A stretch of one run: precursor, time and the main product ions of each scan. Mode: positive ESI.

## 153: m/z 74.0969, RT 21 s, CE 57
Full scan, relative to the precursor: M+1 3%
1) mz: 50.088 y: 16
2) mz: 64.297 y: 19
3) mz: 74.097 y: 999

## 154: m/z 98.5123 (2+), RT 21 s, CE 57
1) mz: 55.935 y: 349
2) mz: 56.943 y: 999
3) mz: 57.935 y: 124
4) mz: 57.943 y: 73
5) mz: 70.387 y: 42
6) mz: 70.471 y: 48
7) mz: 72.466 y: 42
8) mz: 72.938 y: 692
9) mz: 79.689 y: 42
10) mz: 87.004 y: 183
11) mz: 90.948 y: 207
12) mz: 113.964 y: 181
13) mz: 120.448 y: 45
14) mz: 131.974 y: 84
15) mz: 140.449 y: 45
16) mz: 151.053 y: 43

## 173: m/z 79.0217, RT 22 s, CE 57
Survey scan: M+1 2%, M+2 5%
1) mz: 59.967 y: 11
2) mz: 61.011 y: 226
3) mz: 62.019 y: 72
4) mz: 62.991 y: 38
5) mz: 63.998 y: 999
6) mz: 79.022 y: 940

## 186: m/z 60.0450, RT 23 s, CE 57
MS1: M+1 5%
1) mz: 60.045 y: 999
2) mz: 60.082 y: 19

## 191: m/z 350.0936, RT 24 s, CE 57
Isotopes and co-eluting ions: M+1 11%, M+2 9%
1) mz: 235.978 y: 60
2) mz: 350.094 y: 999

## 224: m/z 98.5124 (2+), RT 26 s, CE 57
1) mz: 55.935 y: 336
2) mz: 56.943 y: 999
3) mz: 70.066 y: 132
4) mz: 72.938 y: 773
5) mz: 85.630 y: 74
6) mz: 87.004 y: 309
7) mz: 90.948 y: 246
8) mz: 90.954 y: 93
9) mz: 96.009 y: 113
10) mz: 106.504 y: 85
11) mz: 111.770 y: 96
12) mz: 113.964 y: 199
13) mz: 122.893 y: 87
14) mz: 127.347 y: 82
15) mz: 131.974 y: 127

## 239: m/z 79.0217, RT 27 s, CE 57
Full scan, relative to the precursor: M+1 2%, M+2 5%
1) mz: 61.011 y: 242
2) mz: 62.019 y: 72
3) mz: 62.991 y: 38
4) mz: 63.998 y: 999
5) mz: 79.022 y: 924

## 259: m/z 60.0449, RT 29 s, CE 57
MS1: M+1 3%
1) mz: 60.045 y: 999
2) mz: 60.081 y: 13

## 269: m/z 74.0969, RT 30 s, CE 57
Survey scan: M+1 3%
1) mz: 56.050 y: 44
2) mz: 57.034 y: 16
3) mz: 57.070 y: 24
4) mz: 74.097 y: 999

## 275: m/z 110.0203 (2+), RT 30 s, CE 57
1) mz: 55.055 y: 147
2) mz: 65.039 y: 167
3) mz: 67.042 y: 777
4) mz: 80.050 y: 206
5) mz: 81.058 y: 50
6) mz: 82.066 y: 999
7) mz: 87.005 y: 370
8) mz: 96.010 y: 100
9) mz: 112.040 y: 216
10) mz: 113.964 y: 170
11) mz: 131.975 y: 72

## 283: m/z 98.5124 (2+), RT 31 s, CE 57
1) mz: 55.055 y: 148
2) mz: 55.935 y: 287
3) mz: 56.943 y: 928
4) mz: 57.935 y: 57
5) mz: 70.066 y: 228
6) mz: 72.938 y: 999
7) mz: 78.424 y: 50
8) mz: 87.005 y: 113
9) mz: 90.948 y: 409
10) mz: 108.958 y: 86
11) mz: 113.964 y: 198
12) mz: 131.974 y: 130
13) mz: 186.061 y: 54

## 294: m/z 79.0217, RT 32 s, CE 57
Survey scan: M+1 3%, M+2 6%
1) mz: 59.967 y: 11
2) mz: 61.011 y: 235
3) mz: 62.019 y: 70
4) mz: 62.990 y: 38
5) mz: 63.998 y: 999
6) mz: 79.022 y: 956

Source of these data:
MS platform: Thermo Q Exactive HF hybrid Orbitrap
Dose: 20 µM
Run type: medium control
Medium: Brain Heart Infusion
Material: bacterial growth medium
Treatment: Tolazamide
This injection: sample source: bacterial growth media
Title: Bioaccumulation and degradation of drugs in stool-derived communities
